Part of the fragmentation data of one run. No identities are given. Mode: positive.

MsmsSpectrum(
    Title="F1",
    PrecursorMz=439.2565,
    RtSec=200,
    ms2=[
    (133.1216,1000),
    (89.0839,690),
    (177.1602,507),
    (283.2493,337),
    (210.1712,226),
    (221.2005,209),
    (166.1348,186),
    (87.0666,120),
    (254.2062,111),
    (188.1486,100),
    (144.1176,89),
    (309.2714,87),
    (334.2415,87),
    (232.1880,76),
    (437.3452,73),
    (175.1440,62),
    (261.1972,57),
    (174.9857,56),
    (107.0983,53),
    (368.9790,53),
    (233.1948,52),
    (247.9498,52),
    (371.9748,52),
    (382.1834,51),
    (276.7267,48),
    (371.3390,47)
]
)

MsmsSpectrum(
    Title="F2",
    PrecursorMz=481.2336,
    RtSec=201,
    ms2=[
    (464.9923,1000),
    (193.1163,972),
    (458.3477,972),
    (459.3463,528),
    (177.1557,508),
    (395.2866,492),
    (462.3792,488),
    (462.8776,413),
    (462.3266,393),
    (277.1793,383),
    (447.8476,373),
    (251.1489,359),
    (207.1095,345),
    (89.0833,333),
    (429.9542,329),
    (263.1730,315),
    (224.9955,304),
    (473.8698,292),
    (374.9172,278),
    (219.1400,274),
    (392.9331,270),
    (458.8480,270),
    (303.1550,262),
    (428.9666,258),
    (462.9641,254),
    (287.7291,246),
    (446.9843,244),
    (451.1112,242),
    (479.3680,242),
    (123.0588,240),
    (129.0865,238),
    (307.2112,238),
    (351.2512,220),
    (461.3894,220),
    (479.4331,220),
    (227.1831,214)
]
)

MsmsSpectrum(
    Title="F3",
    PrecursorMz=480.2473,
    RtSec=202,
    ms2=[
    (133.1202,1000),
    (177.1610,641),
    (89.0835,578),
    (265.2295,234),
    (446.9785,213),
    (221.2001,171),
    (283.2476,166),
    (243.2242,138),
    (251.7329,132),
    (415.3874,129),
    (405.9152,121),
    (257.1724,120),
    (450.8939,120),
    (351.7759,118),
    (165.0907,117),
    (210.1696,117),
    (166.1402,116),
    (424.2328,116),
    (199.1500,113),
    (284.3165,113),
    (350.9707,112),
    (195.1504,111),
    (455.4185,111),
    (321.2455,110),
    (298.2514,109)
]
)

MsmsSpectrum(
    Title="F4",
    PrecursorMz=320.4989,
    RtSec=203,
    ms2=[
    (241.9383,1000),
    (240.1100,821),
    (223.9266,604),
    (195.9048,563),
    (242.8960,559),
    (299.1707,542),
    (277.1003,475),
    (185.0806,471),
    (178.9032,467),
    (214.9252,467),
    (249.1283,467),
    (233.0701,463),
    (211.8785,438),
    (251.0906,425),
    (189.0396,421),
    (215.9251,379),
    (308.9708,375),
    (269.9229,371),
    (276.1145,358),
    (177.1206,346),
    (298.0133,338),
    (187.9054,329),
    (270.9194,329),
    (194.9083,308),
    (269.1060,308),
    (259.1278,300),
    (184.9452,296),
    (207.0530,258)
]
)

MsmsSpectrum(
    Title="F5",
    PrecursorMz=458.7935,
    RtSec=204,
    ms2=[
    (89.0605,1000),
    (133.0878,854),
    (401.8858,285),
    (166.0994,275),
    (144.0799,242),
    (171.0414,240),
    (386.4383,230),
    (394.3123,227),
    (267.1880,225),
    (232.1369,221),
    (297.1357,221),
    (237.8758,203),
    (392.9085,203),
    (364.8909,199),
    (407.8581,199),
    (435.4364,197),
    (437.2556,197),
    (395.7186,195),
    (234.1544,193),
    (261.9117,191),
    (281.9478,191),
    (318.9141,191),
    (378.9421,191),
    (440.8682,191),
    (201.0308,180),
    (406.2433,180),
    (457.2274,178),
    (177.1122,172),
    (350.2245,170),
    (396.8631,164),
    (397.8174,160),
    (323.1928,158),
    (349.0628,158),
    (320.8829,154),
    (374.0925,154),
    (217.9996,148)
]
)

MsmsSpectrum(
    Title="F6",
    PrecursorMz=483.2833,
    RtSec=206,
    ms2=[
    (133.0869,1000),
    (89.0612,944),
    (177.1108,523),
    (221.1393,344),
    (210.1136,306),
    (428.8546,287),
    (464.8733,244),
    (283.1813,213),
    (465.8527,195),
    (483.2805,189),
    (310.9082,177),
    (166.0869,170),
    (480.8043,154),
    (426.8004,137),
    (95.0514,135),
    (350.8765,129),
    (175.0933,122),
    (197.1068,117),
    (314.8805,116),
    (391.1891,115),
    (237.0845,111),
    (327.1996,111),
    (360.1445,108),
    (401.7808,106),
    (447.8559,105),
    (478.1261,105),
    (429.8879,104),
    (221.1737,99),
    (404.9102,97),
    (418.3486,97)
]
)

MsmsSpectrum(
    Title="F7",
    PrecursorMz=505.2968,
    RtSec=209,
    ms2=[
    (133.0856,1000),
    (177.1100,976),
    (89.0578,751),
    (117.0910,666),
    (323.3816,596),
    (262.9803,539),
    (485.1252,519),
    (350.8653,514),
    (505.2910,506),
    (167.0746,498),
    (460.4823,469),
    (283.8843,465),
    (431.0802,465),
    (331.8830,457),
    (474.1461,428),
    (338.8820,420),
    (399.3490,408),
    (284.1666,396),
    (329.8897,396),
    (447.8505,392),
    (443.2751,384),
    (221.1371,367),
    (502.1346,359),
    (371.8870,351),
    (399.8693,347),
    (309.1945,343),
    (374.8160,343),
    (384.8757,343),
    (232.1212,339),
    (323.9298,339),
    (137.0640,331),
    (428.8424,326),
    (437.2391,326),
    (486.8399,318),
    (261.0801,310),
    (248.9150,302)
]
)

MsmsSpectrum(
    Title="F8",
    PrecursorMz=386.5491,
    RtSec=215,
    ms2=[
    (133.0866,1000),
    (89.0604,968),
    (177.1120,380),
    (283.1747,242),
    (221.1367,228),
    (174.0691,207),
    (277.0971,180),
    (217.0905,147),
    (196.0868,140),
    (124.0829,126),
    (377.3773,122),
    (249.1153,116),
    (219.1101,110),
    (111.0741,109),
    (239.1497,109),
    (233.0659,105),
    (189.0410,101),
    (359.8662,100),
    (175.1038,99),
    (235.7884,93),
    (263.0786,91),
    (175.0850,90),
    (274.8566,86),
    (155.0978,84),
    (310.9101,84),
    (352.8841,83),
    (191.0878,82),
    (89.0995,78),
    (102.0678,76),
    (330.3802,74),
    (321.1242,74),
    (369.3768,74),
    (166.0875,73),
    (164.1010,72),
    (371.2203,72),
    (134.0882,71)
]
)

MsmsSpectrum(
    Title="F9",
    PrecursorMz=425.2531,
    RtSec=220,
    ms2=[
    (133.0874,1000),
    (89.0615,670),
    (177.1136,641),
    (283.1760,168),
    (102.0674,143),
    (155.0982,121),
    (221.1405,121),
    (415.2549,103),
    (124.0790,99),
    (166.0888,96),
    (134.0902,89),
    (199.1265,82),
    (188.1015,81),
    (178.1148,80),
    (168.1122,79),
    (265.1638,70),
    (80.0548,68),
    (327.2034,66),
    (219.1239,64),
    (144.0767,56),
    (107.0710,55),
    (175.0955,54),
    (131.0705,51),
    (239.1467,49),
    (87.0485,48),
    (393.2103,47),
    (164.1041,44),
    (274.8878,40)
]
)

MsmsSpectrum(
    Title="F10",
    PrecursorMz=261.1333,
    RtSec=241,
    ms2=[
    (261.1306,1000),
    (245.0729,43),
    (224.8950,35),
    (193.9465,30),
    (192.0281,27),
    (225.1678,25),
    (164.0866,25),
    (203.9097,20),
    (181.0394,19),
    (207.0554,18),
    (233.0266,13)
]
)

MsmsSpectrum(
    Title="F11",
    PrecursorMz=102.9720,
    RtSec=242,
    ms2=[
    (84.9601,1000),
    (79.0181,410),
    (97.0324,253),
    (88.0237,199),
    (82.0203,153),
    (90.0176,145)
]
)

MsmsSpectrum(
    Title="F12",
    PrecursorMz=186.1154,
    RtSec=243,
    ms2=[
    (87.0565,1000),
    (186.1116,833),
    (106.0676,311),
    (143.9955,304),
    (171.9753,249),
    (166.9509,245),
    (173.0519,221),
    (184.1051,219),
    (182.0961,197),
    (167.0269,169),
    (84.9607,154),
    (104.0505,145)
]
)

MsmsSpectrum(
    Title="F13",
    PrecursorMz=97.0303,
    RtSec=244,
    ms2=[
    (97.0303,1000),
    (87.0036,760),
    (78.9987,608)
]
)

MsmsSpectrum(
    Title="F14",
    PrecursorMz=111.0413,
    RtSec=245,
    ms2=[
    (99.5313,1000),
    (90.5275,427),
    (88.0238,227),
    (98.5126,213),
    (103.7952,94),
    (99.7416,72),
    (100.7228,59),
    (97.0298,51),
    (89.6119,47)
]
)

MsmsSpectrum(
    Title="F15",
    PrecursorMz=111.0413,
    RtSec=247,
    ms2=[
    (88.0231,1000),
    (97.0284,915),
    (99.0133,193),
    (100.0352,159),
    (79.0181,141),
    (88.0692,84),
    (74.9778,82),
    (87.0019,50),
    (91.8823,49),
    (90.0227,48),
    (109.0356,43)
]
)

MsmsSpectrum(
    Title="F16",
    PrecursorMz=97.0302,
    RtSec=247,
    ms2=[
    (78.9973,1000)
]
)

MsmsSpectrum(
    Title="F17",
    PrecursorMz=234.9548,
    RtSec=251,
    ms2=[
    (176.9402,1000),
    (201.9482,946),
    (182.9347,791),
    (209.0692,589),
    (219.0555,535),
    (116.9286,511),
    (216.9413,395)
]
)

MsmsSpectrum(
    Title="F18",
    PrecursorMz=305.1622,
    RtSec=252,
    ms2=[
    (131.0527,1000),
    (297.1453,840),
    (212.0614,689),
    (269.9261,689),
    (233.0123,645),
    (286.9361,609),
    (215.1482,601),
    (247.1354,573),
    (221.9237,544),
    (283.0305,485),
    (193.2114,145),
    (287.1530,138)
]
)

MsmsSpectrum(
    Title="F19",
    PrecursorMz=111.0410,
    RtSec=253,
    ms2=[
    (88.0222,1000),
    (79.0200,415),
    (92.9880,204),
    (109.0230,88)
]
)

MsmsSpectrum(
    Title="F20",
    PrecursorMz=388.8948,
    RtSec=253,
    ms2=[
    (370.8857,1000),
    (350.8674,639),
    (368.8842,502),
    (388.8957,477),
    (314.8511,361),
    (352.8634,336),
    (316.8512,274),
    (354.9005,257),
    (371.8745,255),
    (171.0786,211),
    (249.0993,209),
    (308.9036,200),
    (238.8876,198),
    (265.8963,196),
    (278.9118,196),
    (240.8716,188),
    (386.9173,188),
    (300.0617,186),
    (381.8372,186),
    (245.1826,171),
    (221.1398,165),
    (167.0526,163),
    (296.0982,163),
    (361.8722,162),
    (372.8867,162),
    (386.8880,160),
    (359.8687,158),
    (291.8536,156),
    (369.8938,156),
    (161.1208,154),
    (251.9064,152),
    (339.8560,150),
    (354.8703,148),
    (330.3453,145),
    (377.8779,137),
    (219.0385,131)
]
)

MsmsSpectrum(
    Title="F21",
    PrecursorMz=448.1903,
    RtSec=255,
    ms2=[
    (448.1884,1000),
    (133.0876,240),
    (262.9144,192),
    (89.0606,168),
    (207.0482,156),
    (232.9770,128),
    (235.9010,126),
    (271.9427,112),
    (153.0966,107),
    (251.1647,105),
    (273.1804,105),
    (275.8505,105),
    (176.0769,104),
    (435.3331,102),
    (239.9500,101),
    (272.9260,101),
    (422.8521,101),
    (225.1551,100),
    (366.8689,100),
    (306.9963,99),
    (373.0081,99),
    (392.8250,99),
    (397.3504,97),
    (412.1210,97),
    (123.0820,96),
    (284.8548,96),
    (318.0050,93),
    (409.8457,93),
    (101.0597,92),
    (445.2627,92),
    (205.0018,91),
    (445.2063,91),
    (188.1567,89),
    (243.1684,89),
    (246.0997,88),
    (281.9241,86)
]
)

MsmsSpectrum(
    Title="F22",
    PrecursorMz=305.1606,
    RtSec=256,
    ms2=[
    (305.1582,1000),
    (240.8978,108),
    (272.9677,82),
    (271.1102,80),
    (159.1150,73),
    (226.1069,66),
    (303.1569,62),
    (264.2331,50),
    (111.1177,49),
    (243.9084,49),
    (216.0329,45),
    (285.0627,45),
    (258.9443,36),
    (290.8902,35),
    (212.1373,31),
    (191.1034,29),
    (289.1089,23),
    (239.0661,21)
]
)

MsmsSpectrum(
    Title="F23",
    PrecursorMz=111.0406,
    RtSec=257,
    ms2=[
    (88.0229,1000),
    (79.0188,390),
    (94.0218,347),
    (97.0264,266),
    (74.9738,224),
    (102.0347,153),
    (96.1094,75)
]
)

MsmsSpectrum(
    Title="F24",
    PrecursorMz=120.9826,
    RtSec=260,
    ms2=[
    (84.9602,1000),
    (102.9712,700),
    (120.9818,313),
    (84.9872,131),
    (102.0091,106),
    (104.0045,100),
    (85.9609,53)
]
)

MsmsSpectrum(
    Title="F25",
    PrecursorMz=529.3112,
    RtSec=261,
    ms2=[
    (529.3056,1000),
    (251.0762,279),
    (89.0581,259),
    (133.0856,255),
    (447.7525,193),
    (526.8015,193),
    (185.1363,191),
    (435.5012,187),
    (446.1331,180),
    (203.0569,179),
    (283.3284,177),
    (207.0547,172),
    (520.7917,171),
    (508.7498,169),
    (361.8715,161),
    (394.8335,155),
    (195.1196,151),
    (442.1009,151),
    (406.7161,143),
    (498.4813,138),
    (310.0276,136),
    (373.2422,133),
    (376.7974,133),
    (526.4453,133),
    (221.1392,132),
    (505.7813,132),
    (263.1476,129),
    (498.5737,129),
    (500.2677,129),
    (95.0079,124),
    (175.0913,124),
    (400.7744,124),
    (519.0002,121),
    (523.9592,118),
    (451.0221,114),
    (492.8300,114)
]
)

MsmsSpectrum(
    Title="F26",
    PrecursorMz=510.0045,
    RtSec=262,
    ms2=[
    (507.4997,1000),
    (474.9460,488),
    (508.0030,488),
    (498.4927,365),
    (328.1591,361),
    (259.8670,349),
    (460.2510,305),
    (133.0860,301),
    (176.1394,298),
    (196.1267,298),
    (383.2042,293),
    (481.8077,286),
    (332.6697,284),
    (507.8209,281),
    (413.8143,264),
    (117.0912,262),
    (321.9310,260),
    (404.1595,260),
    (500.8925,255),
    (344.9191,252),
    (173.0969,248),
    (344.2739,243),
    (477.8261,240),
    (491.7956,240),
    (246.9275,236),
    (337.9487,233),
    (340.8951,233),
    (498.9868,228),
    (147.1005,219),
    (272.8973,214),
    (455.9499,214),
    (394.8281,209),
    (175.0952,202),
    (288.0532,190),
    (410.1823,190),
    (508.3259,190)
]
)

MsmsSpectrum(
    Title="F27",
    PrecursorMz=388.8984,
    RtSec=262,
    ms2=[
    (284.2599,1000),
    (388.8971,849),
    (334.8625,828),
    (354.8898,681),
    (387.2773,677),
    (314.8481,628),
    (329.8922,604),
    (370.8885,520),
    (182.0925,509),
    (254.8797,491),
    (352.8674,488),
    (373.0920,421),
    (310.9093,396),
    (316.8509,389),
    (364.8703,383),
    (214.9194,379),
    (211.0614,372),
    (336.8967,372),
    (340.3926,372),
    (300.8687,365),
    (347.9124,351),
    (369.8715,351),
    (190.1151,347),
    (360.8778,347),
    (221.0695,344),
    (386.8928,344),
    (370.1758,337),
    (189.0435,333),
    (210.1138,330),
    (207.0547,323),
    (259.0835,319),
    (292.9018,319),
    (202.0403,316),
    (368.8741,302),
    (123.1203,281),
    (285.2421,281)
]
)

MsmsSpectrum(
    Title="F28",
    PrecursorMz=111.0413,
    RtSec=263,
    ms2=[
    (88.0245,1000),
    (87.0035,395),
    (99.0129,271),
    (97.0302,221),
    (94.1234,56)
]
)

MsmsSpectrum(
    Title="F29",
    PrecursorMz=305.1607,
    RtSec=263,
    ms2=[
    (305.1589,1000),
    (286.9309,107),
    (303.1390,66),
    (143.0814,65),
    (269.0998,57),
    (168.1321,56),
    (235.1518,56),
    (212.9889,50),
    (251.0732,44),
    (297.9058,42),
    (286.9681,34),
    (185.0842,26),
    (266.2961,7)
]
)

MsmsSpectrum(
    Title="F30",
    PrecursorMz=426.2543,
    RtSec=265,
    ms2=[
    (426.2493,1000),
    (423.7086,314),
    (367.9138,246),
    (423.7419,240),
    (133.0902,231),
    (146.0925,227),
    (239.1428,221),
    (299.9129,214),
    (199.0447,212),
    (396.8642,212),
    (151.0867,210),
    (231.1354,198),
    (296.2676,198),
    (115.0979,185),
    (253.1638,185),
    (277.1131,185),
    (420.2323,183),
    (218.0177,180),
    (254.9049,180),
    (123.1178,178),
    (322.8818,174),
    (424.3069,172),
    (357.3997,170),
    (400.3560,170),
    (349.2556,159),
    (261.1097,157),
    (169.0449,155),
    (403.2471,155),
    (424.1830,155),
    (403.1401,151),
    (147.1019,149),
    (254.8757,142),
    (219.0673,140),
    (343.2011,140),
    (190.0227,138),
    (423.2013,134)
]
)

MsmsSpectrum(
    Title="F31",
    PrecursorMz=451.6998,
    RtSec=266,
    ms2=[
    (440.1867,1000),
    (440.6881,305),
    (232.9968,263),
    (431.1870,186),
    (441.1921,142),
    (349.0075,114),
    (367.0188,105),
    (205.0018,103),
    (251.0114,103),
    (293.0208,100),
    (431.6767,91),
    (275.0117,80),
    (409.0232,79),
    (432.1879,78),
    (175.1472,78),
    (214.9963,74),
    (391.0083,71),
    (186.9914,69),
    (311.0307,68),
    (244.9980,67),
    (408.3441,65),
    (432.6836,62),
    (433.1811,62),
    (448.7664,59),
    (306.9954,56),
    (133.1031,54),
    (192.9985,50),
    (431.2766,49),
    (407.3377,47),
    (352.7888,45),
    (449.2007,44),
    (190.9869,44),
    (217.1578,43),
    (241.0081,43),
    (191.1850,41),
    (247.0882,41)
]
)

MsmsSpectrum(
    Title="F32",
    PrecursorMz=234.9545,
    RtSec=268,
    ms2=[
    (234.9530,1000),
    (199.9364,205),
    (230.9255,188),
    (219.0518,143),
    (180.9172,126),
    (210.9695,126),
    (217.1715,53)
]
)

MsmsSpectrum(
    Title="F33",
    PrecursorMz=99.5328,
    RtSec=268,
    ms2=[
    (88.0240,1000),
    (97.0285,486),
    (87.0082,260),
    (79.0194,226),
    (80.9920,138)
]
)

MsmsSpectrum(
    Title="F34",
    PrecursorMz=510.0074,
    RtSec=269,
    ms2=[
    (507.5050,1000),
    (177.1144,959),
    (451.4978,804),
    (297.1884,570),
    (480.4736,487),
    (508.2757,465),
    (398.8737,459),
    (470.8120,440),
    (117.0923,424),
    (329.8250,399),
    (283.1773,389),
    (331.9229,376),
    (328.6987,348),
    (245.1381,345),
    (449.8266,339),
    (507.2901,339),
    (89.0635,332),
    (175.0939,332),
    (499.5250,323),
    (453.4713,313),
    (246.9179,304),
    (389.9267,304),
    (243.1171,297),
    (258.9658,282),
    (412.6969,282),
    (498.4769,282),
    (499.5051,279),
    (268.0551,272),
    (248.9189,269)
]
)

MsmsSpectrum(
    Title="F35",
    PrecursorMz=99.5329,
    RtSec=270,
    ms2=[
    (88.0234,1000),
    (97.0297,490),
    (79.0201,153)
]
)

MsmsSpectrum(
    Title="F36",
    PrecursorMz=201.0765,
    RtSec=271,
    ms2=[
    (201.0739,1000),
    (135.0511,110),
    (182.9802,79)
]
)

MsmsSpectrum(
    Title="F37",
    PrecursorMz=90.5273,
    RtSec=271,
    ms2=[
    (88.0240,1000),
    (79.0215,478)
]
)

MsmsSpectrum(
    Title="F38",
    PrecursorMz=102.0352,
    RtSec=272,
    ms2=[
    (84.9593,1000),
    (97.0283,529),
    (88.0219,285),
    (79.0194,238)
]
)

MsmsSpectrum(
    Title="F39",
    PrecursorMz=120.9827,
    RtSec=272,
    ms2=[
    (120.9805,1000),
    (84.9607,887),
    (102.9694,421),
    (97.0093,118)
]
)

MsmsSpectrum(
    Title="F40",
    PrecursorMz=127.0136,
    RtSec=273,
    ms2=[
    (105.0310,1000),
    (84.9593,982),
    (117.0142,691)
]
)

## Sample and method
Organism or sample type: Homo sapiens
Mass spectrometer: maXis
Material: facial skin swab
Extract: ethanol-water 1:1
Clinical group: healthy
Method: C18 reverse phase, ESI positive, maXis
Data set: Shiseido skin samples
Tags: skin, beauty products
